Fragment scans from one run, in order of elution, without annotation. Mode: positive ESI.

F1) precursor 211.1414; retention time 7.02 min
211.142/100; 98.054/19;
86.088/15; 169.094/8;
137.061/7; 183.135/7;
138.117/6

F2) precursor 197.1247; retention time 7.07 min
197.126/100; 83.076/13;
152.107/10; 141.129/9;
124.108/7; 135.961/6

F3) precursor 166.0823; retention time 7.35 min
120.074/100; 121.077/44;
97.029/12; 115.960/11;
91.045/10; 107.043/10;
103.027/9; 122.076/9;
125.065/8; 163.982/8;
84.951/5

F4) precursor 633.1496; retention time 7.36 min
633.149/100; 299.058/4;
373.099/4; 227.039/4;
301.061/3; 371.100/3;
299.085/2; 223.060/2;
357.063/2; 270.980/2;
267.998/2; 225.057/2;
431.081/2; 448.118/2;
374.113/2; 190.998/2;
209.024/2; 225.047/2;
133.078/2; 415.110/2;
372.112/1; 355.061/1;
298.093/1; 432.089/1;
171.021/1; 210.010/1;
359.031/1; 472.855/1

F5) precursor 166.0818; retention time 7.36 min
120.074/100; 166.084/21;
82.900/13; 149.050/7;
131.041/6; 121.064/6

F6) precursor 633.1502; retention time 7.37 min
633.149/100; 357.063/4;
373.099/3; 356.070/3;
225.044/3; 287.007/2;
371.105/2; 223.058/2;
285.005/2; 299.074/1;
224.058/1; 303.022/1;
299.062/1; 631.440/1;
431.077/1; 167.057/1;
301.059/1; 374.088/1;
226.047/1; 300.058/1;
268.992/1; 422.815/1;
358.064/1; 191.000/1;
572.723/1; 615.286/1;
210.002/1; 240.946/1

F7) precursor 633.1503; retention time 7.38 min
633.148/100; 357.067/7;
373.097/5; 225.062/5;
356.065/4; 226.035/3;
371.102/3; 223.059/3;
297.081/3; 299.070/3;
210.993/3; 301.054/2;
149.035/2; 167.057/2;
290.816/2; 316.032/2;
225.955/2; 302.045/2;
403.845/2; 446.134/2;
447.121/2; 207.027/2;
431.095/2; 227.051/2;
440.684/2; 284.808/2;
373.992/2; 229.150/2

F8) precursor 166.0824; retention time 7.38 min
120.075/100; 166.084/17;
119.957/11; 135.083/5

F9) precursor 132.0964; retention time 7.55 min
86.088/100; 97.999/45;
111.071/14; 110.117/5

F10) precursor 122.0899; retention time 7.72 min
105.062/100; 122.090/24;
103.046/7; 106.062/7;
106.989/7

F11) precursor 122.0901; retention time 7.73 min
105.063/100; 122.092/19;
106.062/10; 103.916/10;
79.037/9

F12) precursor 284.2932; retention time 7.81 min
284.290/100; 85.096/15;
150.085/13; 213.134/10;
83.074/8; 263.898/8;
102.086/8; 228.895/7;
250.912/7; 282.286/7;
210.882/7; 262.894/7;
148.957/6; 246.912/6;
247.907/6; 243.875/6;
230.886/6; 256.259/6;
281.899/5; 222.873/5;
279.905/4

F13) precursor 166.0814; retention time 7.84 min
120.074/100; 166.081/37;
121.080/14; 131.042/13;
118.056/5; 125.080/5;
124.079/4; 91.046/3;
103.048/3

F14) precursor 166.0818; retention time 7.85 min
120.074/100; 166.081/54;
121.079/11; 103.048/10;
93.062/8; 139.117/6;
124.081/5; 148.069/5;
79.044/4; 149.055/3

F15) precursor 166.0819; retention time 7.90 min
120.074/100; 166.079/29;
103.046/12; 124.082/8;
131.041/8; 125.075/7;
138.035/5; 149.046/5;
119.062/4; 121.076/4;
117.086/4

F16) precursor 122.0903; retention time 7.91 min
105.062/100; 122.091/22;
79.047/14; 106.065/9;
95.040/7; 114.973/4;
106.048/3; 80.050/3

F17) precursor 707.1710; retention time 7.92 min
707.169/100; 373.100/6;
372.097/4; 357.071/3;
223.058/3; 431.088/3;
300.065/2; 360.030/2;
207.030/2; 284.821/2;
299.058/2; 358.062/2;
268.016/2; 446.122/2;
225.062/2; 285.008/2;
225.034/1; 301.069/1;
371.102/1; 430.094/1;
445.122/1; 578.511/1;
356.066/1; 287.005/1;
447.116/1; 420.053/1;
432.071/1; 433.756/1

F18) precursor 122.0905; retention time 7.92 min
105.063/100; 122.089/45;
106.065/14; 79.047/5;
88.992/4

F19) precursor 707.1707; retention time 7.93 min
707.170/100; 299.059/4;
223.061/4; 373.096/3;
225.039/3; 371.096/3;
372.098/3; 431.094/3;
356.068/2; 359.032/2;
357.067/2; 355.077/2;
167.049/2; 447.122/2;
224.060/2; 301.063/2;
298.081/2; 375.066/1;
149.041/1; 192.997/1;
682.364/1; 432.072/1;
361.023/1; 283.028/1;
288.004/1; 323.725/1;
227.021/1; 209.027/1

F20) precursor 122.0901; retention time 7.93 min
105.061/100; 122.089/26;
106.063/7; 103.047/6;
106.852/4

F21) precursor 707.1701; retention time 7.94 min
707.170/100; 355.075/10;
373.097/8; 447.120/6;
223.059/5; 225.037/5;
430.084/5; 371.104/5;
359.031/4; 285.006/4;
431.078/4; 446.118/4;
357.065/3; 301.060/3;
266.998/3; 447.182/3;
297.078/3; 705.464/3;
299.070/3; 327.975/3;
372.124/3; 167.059/2;
505.103/2; 192.961/2;
233.126/2; 297.113/2;
372.095/2; 287.004/2

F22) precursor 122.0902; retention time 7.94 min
105.062/100; 122.088/14;
79.044/10; 106.073/8;
80.931/7; 77.027/6;
106.060/5; 103.048/3

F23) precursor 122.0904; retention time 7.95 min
105.063/100; 122.090/33;
106.066/10

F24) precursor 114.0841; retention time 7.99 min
114.083/100; 99.998/14;
99.000/11; 94.995/9;
74.927/5

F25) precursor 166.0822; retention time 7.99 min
120.075/100; 166.082/23;
121.075/11; 124.082/7;
139.121/6; 149.055/6;
107.075/5; 131.042/5;
96.056/4; 123.143/4

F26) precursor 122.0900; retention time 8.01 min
105.063/100; 106.065/19;
122.088/11; 107.004/5;
106.950/4; 103.048/4

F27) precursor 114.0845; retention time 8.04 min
114.084/100; 79.048/11;
74.921/10; 111.004/10;
110.940/9; 92.939/8

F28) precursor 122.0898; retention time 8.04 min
105.064/100; 122.089/18;
106.065/12; 90.989/5;
103.042/3

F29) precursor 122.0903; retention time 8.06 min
105.063/100; 122.089/13;
106.069/7; 79.050/4

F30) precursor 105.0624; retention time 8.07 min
105.064/100; 79.044/11;
81.026/4; 95.041/4

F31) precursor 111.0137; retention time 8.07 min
97.002/100; 106.008/68;
87.996/63; 97.997/14;
78.991/12; 87.970/12;
92.873/12; 109.013/10;
107.013/10; 92.995/9;
96.919/8; 88.995/8;
100.002/7

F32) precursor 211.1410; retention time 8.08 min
211.142/100; 86.088/16;
185.161/10; 126.071/9;
138.124/8; 84.036/7;
185.102/7; 98.059/7;
136.072/5; 184.166/5

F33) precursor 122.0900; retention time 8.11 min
105.062/100; 122.092/28;
106.069/6; 117.957/6;
103.044/5; 113.116/4

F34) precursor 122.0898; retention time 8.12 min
105.062/100; 122.090/23;
103.045/5; 98.994/4

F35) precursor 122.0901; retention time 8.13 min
105.063/100; 122.092/44;
79.046/14; 106.066/4

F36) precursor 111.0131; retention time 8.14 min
97.002/100; 106.008/38;
87.994/23; 88.994/17;
97.999/16; 78.989/12;
100.003/10; 86.994/9;
97.054/5

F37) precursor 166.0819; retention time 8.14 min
120.074/100; 166.085/21;
121.078/16; 149.054/4;
93.061/3; 79.052/3;
103.049/3

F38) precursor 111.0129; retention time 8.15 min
97.001/100; 106.006/58;
87.996/31; 88.994/24;
107.013/19; 97.998/19;
100.006/15; 106.995/12

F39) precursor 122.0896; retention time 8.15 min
105.063/100; 122.088/24;
106.065/13; 107.041/7;
79.043/4

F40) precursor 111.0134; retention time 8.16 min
97.002/100; 106.007/68;
87.995/40; 98.001/22;
100.003/13; 92.995/12;
111.014/10; 78.990/7;
88.994/7

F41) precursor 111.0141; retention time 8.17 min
97.001/100; 106.007/69;
87.996/60; 98.000/34;
92.995/24; 102.950/18;
107.001/17; 78.989/12

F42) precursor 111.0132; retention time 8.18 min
97.002/100; 106.009/39;
100.004/31; 78.992/30;
87.995/23; 109.007/9;
92.994/8; 98.002/7;
107.007/6; 90.996/6;
107.910/4

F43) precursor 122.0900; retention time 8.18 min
105.063/100; 122.091/17;
103.047/11; 88.995/6;
81.057/5; 103.030/4;
105.040/3

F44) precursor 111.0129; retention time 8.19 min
87.997/100; 97.003/63;
106.005/40; 107.005/26;
98.000/19; 109.009/13;
99.997/13; 80.042/11;
83.988/9; 97.111/6;
106.146/5

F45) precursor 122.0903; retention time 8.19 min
105.062/100; 122.090/29;
106.064/7; 110.008/7;
103.045/6; 103.029/4;
79.045/3

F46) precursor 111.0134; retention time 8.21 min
97.001/100; 87.996/47;
106.008/29; 100.007/14;
88.992/11; 83.993/9;
92.994/7; 97.999/7;
108.933/4

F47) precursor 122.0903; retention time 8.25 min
105.062/100; 122.091/28;
103.942/4; 106.067/3

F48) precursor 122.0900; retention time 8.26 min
105.064/100; 122.090/39;
106.066/16; 79.046/12;
82.057/7; 108.007/4;
103.045/4

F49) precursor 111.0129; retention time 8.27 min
106.007/100; 97.002/86;
87.996/67; 98.000/54;
88.994/12; 109.010/12;
99.999/11; 107.003/11;
99.867/10; 78.990/9;
101.004/9; 86.997/8;
107.037/7

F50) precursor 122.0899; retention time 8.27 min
105.063/100; 122.087/29;
106.067/12

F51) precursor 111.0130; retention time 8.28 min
97.000/100; 87.996/53;
106.006/49; 98.002/23;
105.989/16; 78.989/13;
107.005/10; 88.994/9;
109.013/8; 85.051/8

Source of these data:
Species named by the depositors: Homo sapiens
Mass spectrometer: maXis
Preparation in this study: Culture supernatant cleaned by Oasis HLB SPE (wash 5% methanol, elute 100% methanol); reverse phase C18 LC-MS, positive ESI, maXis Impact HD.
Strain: Escherichia coli MS 115-1
Medium: tryptic soy broth
Setting: aerobic
Method: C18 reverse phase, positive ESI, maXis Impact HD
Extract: SPE, 100% methanol elution
Material: culture supernatant
Data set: HMP cultures full set
Accession: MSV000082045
